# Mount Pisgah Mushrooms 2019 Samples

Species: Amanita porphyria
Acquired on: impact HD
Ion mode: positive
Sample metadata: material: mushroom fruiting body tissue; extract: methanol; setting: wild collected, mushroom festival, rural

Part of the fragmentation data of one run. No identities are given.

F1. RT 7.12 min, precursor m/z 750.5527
750.5519 999
496.3202 8

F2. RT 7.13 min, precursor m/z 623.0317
623.0298 999
540.0046 860
558.0151 335
477.9838 334
455.9799 173
475.9896 168
393.9638 159
415.9661 131
541.0069 118
413.9693 96
331.9436 79
621.4186 67
289.9279 63
351.9483 60
559.0198 54
457.9799 52
353.9459 45
269.9223 45

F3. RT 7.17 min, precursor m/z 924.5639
326.0503 999
924.5629 380
290.0274 357
308.0384 141
206.0002 139
719.4646 110
621.4861 105
327.0526 90
599.5026 85
888.5437 65
163.9861 64
622.4889 55
762.5073 52
720.4669 46
228.0675 46
889.5471 39
600.5097 32

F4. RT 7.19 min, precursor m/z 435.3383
435.3391 999
223.0788 64
337.2654 64
109.0730 58
93.0404 57
433.3636 54
177.0729 49
98.9550 48
375.2053 44
234.0258 41
259.0829 41

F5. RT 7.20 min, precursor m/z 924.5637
326.0504 999
924.5632 419
290.0269 367
308.0392 161
206.0006 124
719.4651 106
621.4857 104
327.0540 89
599.5031 86
888.5413 77
163.9862 53
720.4659 49
228.0672 47
622.4883 43
762.5051 42
600.5063 40
889.5411 34
291.0301 32

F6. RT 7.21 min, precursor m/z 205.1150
160.0529 999
203.0452 170
115.0252 160
132.0569 143
161.0564 91
142.0399 79
159.0462 73
133.0584 62
143.0475 53
188.0208 43
158.0970 33
131.0469 31
117.0350 31

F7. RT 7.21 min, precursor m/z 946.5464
946.5458 999
826.5007 282
784.4926 232
785.4957 141
827.4996 92
928.5390 65
599.4995 59
910.5356 56
856.5045 42
911.5316 39
786.4868 38
828.5143 36
600.5023 34
666.3033 28
929.5510 26
439.2182 24
868.4949 21
857.5100 18

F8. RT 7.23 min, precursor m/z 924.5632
326.0504 999
924.5621 436
290.0274 346
308.0383 152
719.4647 127
206.0006 124
621.4873 118
327.0541 109
599.5035 81
888.5417 59
720.4690 56
163.9858 51
622.4868 47
762.5067 44
228.0675 43
291.0298 35
889.5419 33

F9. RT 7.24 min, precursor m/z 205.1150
160.0527 999
132.0548 172
203.0445 145
117.0290 128
159.0435 115
115.0276 110
143.0470 64
142.0402 61
161.0575 60
133.0380 49

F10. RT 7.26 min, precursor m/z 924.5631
326.0500 999
924.5630 444
290.0273 385
308.0388 153
206.0000 138
719.4634 117
621.4880 106
327.0527 98
599.5024 86
888.5403 70
720.4741 64
163.9856 62
762.5085 50
622.4893 47
889.5446 43
228.0659 42
906.5529 33
600.5058 32

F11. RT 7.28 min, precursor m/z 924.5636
326.0507 999
290.0268 366
924.5637 353
308.0393 153
206.0001 126
621.4866 108
719.4626 102
327.0541 97
599.5036 93
888.5429 59
163.9865 55
720.4706 45
622.4885 43
291.0315 41
228.0679 39
762.5067 37
600.5081 35

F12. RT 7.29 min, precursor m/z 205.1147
160.0528 999
132.0554 226
203.0450 162
115.0260 130
159.0458 106
161.0551 81
117.0306 71
105.0404 66
142.0384 51
134.0343 46
133.0372 39
131.0446 37
98.0693 30
102.0255 30
